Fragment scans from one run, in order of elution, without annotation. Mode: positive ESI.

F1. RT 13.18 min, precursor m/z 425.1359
> 90.977,28.10
> 106.022,4.64
> 220.935,25.15
> 288.921,19.09
> 425.136,100.00

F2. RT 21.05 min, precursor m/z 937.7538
> 81.070,7.98
> 95.086,12.04
> 122.030,5.49
> 125.159,6.43
> 330.289,6.63
> 335.220,14.00
> 394.846,7.19
> 474.853,7.03
> 498.156,7.18
> 634.693,6.77
> 937.748,100.00

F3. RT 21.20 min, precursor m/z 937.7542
> 81.070,9.25
> 95.086,12.35
> 121.083,6.70
> 137.854,5.95
> 143.937,6.70
> 196.892,5.85
> 241.098,6.12
> 318.035,6.19
> 332.851,7.71
> 335.221,10.88
> 511.397,6.80
> 655.489,11.69
> 809.896,6.70
> 937.749,100.00

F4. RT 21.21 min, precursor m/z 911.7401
> 81.070,14.81
> 83.086,5.96
> 95.085,4.87
> 109.101,4.93
> 309.209,5.79
> 335.218,8.49
> 629.476,14.54
> 692.242,4.49
> 767.692,4.40
> 911.733,100.00

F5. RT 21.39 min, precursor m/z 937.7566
> 81.070,13.95
> 82.066,5.68
> 83.918,5.44
> 93.070,6.01
> 95.086,7.50
> 141.905,5.66
> 220.171,6.14
> 230.204,6.87
> 242.202,5.77
> 335.222,10.23
> 460.210,5.78
> 593.340,7.59
> 655.495,9.38
> 937.756,100.00

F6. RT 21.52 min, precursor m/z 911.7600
> 81.070,88.76
> 95.086,53.76
> 121.102,30.12
> 177.021,25.02
> 309.204,53.24
> 335.220,46.89
> 339.287,25.79
> 409.039,25.74
> 485.708,28.17
> 580.536,25.72
> 629.475,100.00
> 655.496,29.81
> 775.629,35.52
> 782.541,36.33

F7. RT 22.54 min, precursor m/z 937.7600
> 81.070,21.89
> 83.086,6.90
> 93.070,6.00
> 95.086,11.93
> 97.101,6.34
> 109.101,10.41
> 187.212,6.66
> 335.219,20.64
> 531.161,5.56
> 579.333,6.49
> 606.542,6.35
> 811.221,6.72
> 937.750,100.00

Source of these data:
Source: Serratia plymuthica
Instrument: Q-Exactive
Preparation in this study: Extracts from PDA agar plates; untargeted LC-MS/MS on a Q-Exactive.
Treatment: monoculture
Medium: PDA agar
Project: Fusarium - Serratia Interaction
Repository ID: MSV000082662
